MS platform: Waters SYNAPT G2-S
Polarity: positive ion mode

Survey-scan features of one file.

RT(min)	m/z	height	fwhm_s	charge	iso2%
3.91	279.863	1.6e2	8	-	-
3.91	114.956	1.3e2	4	-	-
3.92	134.936	4.8e2	6	-	-
3.92	284.293	4.3e2	11	-	-
3.92	161.006	2.6e2	12	-	-
3.92	285.297	1.8e2	4	-	-
3.92	309.937	1.2e2	8	-	-
3.92	133.059	1.0e2	4	-	-
3.94	312.328	4.0e2	6	-	-
3.94	181.102	2.8e2	7	-	-
3.94	98.964	2.1e2	10	-	-
3.94	184.880	2.1e2	4	-	-
3.94	229.137	2.0e2	11	-	-
3.94	247.890	1.4e2	6	-	-
3.94	96.930	1.3e2	11	-	-
3.95	192.942	2.9e2	9	-	-
3.95	161.091	2.6e2	14	-	-
3.95	241.881	2.1e2	11	-	-
3.95	135.036	1.5e2	9	-	-
3.95	208.942	1.1e2	7	-	-
3.99	142.955	3.0e2	13	-	-
3.99	136.068	2.7e2	7	-	-
3.99	172.128	2.7e2	6	-	-
3.99	100.949	2.5e2	6	-	-
3.99	197.122	2.5e2	11	-	-
3.99	192.933	1.5e2	9	-	-
3.99	91.047	1.1e2	29	-	-
3.99	207.979	1.0e2	13	-	-
4.01	200.141	5.0e2	11	-	-
4.01	173.925	1.3e2	8	-	-
4.03	125.979	2.6e2	8	-	-
4.03	141.930	2.1e2	12	-	-
4.03	166.952	2.0e2	22	-	-
4.03	168.950	9.9e1	5	-	-
4.03	171.975	7.8e1	8	-	-
4.04	197.125	3.1e2	4	-	-
4.04	293.108	1.9e2	7	-	-
4.04	170.090	1.8e2	8	-	-
4.04	100.924	1.8e2	19	-	-
4.04	93.967	1.3e2	4	-	-
4.04	174.120	2.1e2	5	-	-
4.05	116.968	2.5e2	16	-	-
4.05	126.980	2.4e2	25	-	-
4.05	280.871	1.9e2	11	-	-
4.05	140.062	1.6e2	5	-	-
4.05	201.883	1.5e2	19	-	-
4.05	181.105	1.4e2	5	-	-
4.05	121.022	1.3e2	3	-	-
4.07	157.998	2.1e2	7	-	-
4.08	95.967	3.4e2	6	-	-
4.08	78.978	2.6e2	9	-	-
4.08	86.946	1.2e2	7	-	-
4.08	159.963	1.2e2	7	-	-
4.09	154.977	3.2e2	4	-	-
4.09	94.958	2.0e2	13	-	-
4.09	142.960	2.0e2	14	-	-
4.09	96.965	1.9e2	9	-	-
4.09	114.976	1.4e2	9	-	-
4.11	312.327	3.8e2	7	-	-
4.11	120.005	1.9e2	7	-	-
4.12	174.143	4.1e2	5	-	-
4.12	193.925	2.6e2	7	-	-
4.12	99.963	2.1e2	5	-	-
4.12	118.079	1.8e2	6	-	-
4.12	124.949	1.5e2	24	-	-
4.12	109.961	1.0e2	8	-	-
4.13	136.925	3.4e2	9	-	-
4.13	182.959	3.2e2	3	-	-
4.13	246.861	2.6e2	8	-	-
4.13	172.126	2.4e2	3	-	-
4.13	138.958	2.2e2	10	-	-
4.13	92.959	2.0e2	13	-	-
4.13	311.201	9.5e1	6	-	-
4.13	244.962	8.8e1	6	-	-
4.14	122.053	2.8e2	6	-	-
4.14	192.935	2.4e2	3	-	-
4.14	192.945	1.7e2	9	-	-
4.14	119.079	7.8e1	5	-	-
4.15	131.076	1.5e2	10	-	-
4.15	191.913	1.2e2	6	-	-
4.16	194.949	1.4e2	8	-	-
4.16	90.969	1.3e2	13	-	-
4.16	272.876	1.0e2	6	-	-
4.16	233.095	8.6e1	9	-	-
4.20	176.979	1.5e2	6	-	-
4.20	112.949	1.4e2	7	-	-
4.20	213.886	1.3e2	6	-	-
4.20	152.972	1.1e2	9	-	-
4.22	144.987	2.2e2	7	-	-
4.22	163.033	2.0e2	4	-	-
4.22	190.926	1.5e2	8	-	-
4.22	162.932	1.4e2	8	-	-
4.22	130.002	1.4e2	8	-	-
4.22	182.026	1.1e2	6	-	-
4.23	114.956	1.3e2	4	-	-
4.24	183.108	4.0e2	13	-	-
4.24	98.978	1.2e2	5	-	-
4.24	235.165	1.2e2	6	-	-
4.24	163.106	1.0e2	7	-	-
4.25	182.955	3.1e2	5	-	-
